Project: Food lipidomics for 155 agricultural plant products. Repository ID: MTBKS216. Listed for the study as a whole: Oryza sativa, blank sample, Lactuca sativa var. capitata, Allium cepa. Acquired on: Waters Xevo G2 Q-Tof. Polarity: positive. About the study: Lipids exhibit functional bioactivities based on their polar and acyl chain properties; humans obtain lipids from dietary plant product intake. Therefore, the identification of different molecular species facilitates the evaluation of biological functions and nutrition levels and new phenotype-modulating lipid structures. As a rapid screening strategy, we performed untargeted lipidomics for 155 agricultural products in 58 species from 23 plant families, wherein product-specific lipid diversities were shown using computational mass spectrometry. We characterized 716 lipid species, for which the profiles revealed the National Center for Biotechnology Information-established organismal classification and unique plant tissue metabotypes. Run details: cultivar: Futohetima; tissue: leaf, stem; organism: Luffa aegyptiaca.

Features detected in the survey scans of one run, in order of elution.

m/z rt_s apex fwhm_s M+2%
946.8799 568 1.4e3 3 -
845.7970 568 4.1e2 4 -
919.8514 568 3.4e2 2 -
1021.8759 568 3.4e2 2 -
151.1205 569 4.3e2 1 -
427.3754 569 5.5e2 6 -
450.3607 569 5.5e2 2 -
780.5692 569 4.2e2 4 -
562.5420 569 3.7e2 1 -
112.1112 569 3.2e2 4 -
410.3843 570 1.0e3 2 -
831.7820 570 9.5e2 3 -
740.7002 570 4.2e2 2 -
971.8743 570 7.9e2 3 -
992.8524 570 6.5e2 3 -
710.4747 570 5.1e2 4 -
156.1400 570 4.7e2 1 -
199.1676 570 4.4e2 6 -
663.6910 570 4.1e2 3 -
712.4889 570 7.1e2 5 -
171.1485 570 6.4e2 6 -
973.8616 570 3.7e2 2 -
830.7752 570 1.1e3 4 -
980.8378 570 9.8e2 2 -
872.5856 570 8.9e2 3 -
688.5058 570 5.0e2 3 -
947.8627 570 3.6e2 2 -
907.5058 570 3.5e2 2 -
981.8821 571 7.2e2 3 -
167.0336 571 3.9e2 2 -
662.6589 571 3.3e2 2 -
409.3833 571 1.4e3 4 -
981.8564 571 1.0e3 4 -
688.4792 571 7.9e2 2 -
873.5764 571 5.7e2 2 -
139.1281 571 4.7e2 1 -
155.1226 571 4.2e2 2 -
934.8662 571 3.8e2 5 -
862.8277 571 3.3e2 2 -
537.4398 571 6.1e2 7 -
972.8885 571 8.0e2 7 -
427.3776 571 5.5e2 11 -
958.8682 571 3.9e2 3 -
338.3467 571 3.4e2 4 -
907.6521 571 3.2e2 1 -
918.8446 572 4.2e2 3 -
909.6397 572 3.7e2 2 -
756.5497 572 4.4e2 3 -
695.4653 572 3.6e2 3 -
933.8482 572 3.1e2 2 -
1428.3607 572 7.8e2 1 53
1424.3758 572 6.1e2 3 -
894.5300 572 4.5e2 2 -
892.8371 572 4.4e2 2 -
155.1115 572 4.0e2 3 -
301.2181 572 3.9e2 3 -
846.7927 572 5.0e2 4 -
129.1028 572 4.7e2 3 -
207.1585 572 3.8e2 3 -
859.7993 573 1.5e3 6 -
905.8498 573 6.2e2 3 -
846.8041 573 5.8e2 2 -
893.5488 573 5.7e2 5 -
907.6395 573 5.3e2 3 -
833.7927 573 3.8e2 2 -
861.8103 573 1.1e3 4 -
147.9329 573 1.0e3 23 -
1426.3925 573 1.0e3 5 -
142.1227 573 6.9e2 4 -
139.1236 573 6.0e2 4 -
1051.9159 573 5.1e2 4 -
904.8462 573 4.3e2 2 -
1050.9311 573 7.5e2 2 -
847.8040 573 5.1e2 5 -
968.8642 573 5.0e2 2 -
819.7810 573 4.3e2 4 -
832.7889 573 3.9e2 1 -
758.5709 574 5.5e2 3 -
958.8921 574 4.6e2 3 -
710.4578 574 3.3e2 2 -
786.5933 574 3.1e2 2 -
1427.3927 574 8.6e2 5 -
1425.3901 574 7.8e2 6 -
969.8530 574 6.6e2 2 -
301.2120 574 6.5e2 2 -
125.1093 574 5.8e2 5 -
714.5004 574 5.7e2 2 -
889.8351 574 4.8e2 3 -
562.5366 574 3.7e2 2 -
410.3775 574 3.4e2 2 -
690.5051 574 6.4e2 3 -
111.0958 574 1.0e3 4 -
114.0943 574 5.6e2 5 -
893.5303 575 7.3e2 2 -
1424.3471 575 5.9e2 3 -
537.4443 575 5.9e2 9 -
392.2808 575 4.9e2 2 -
171.1437 575 4.8e2 3 -
171.1544 575 8.7e2 3 -
894.5396 575 7.3e2 1 -
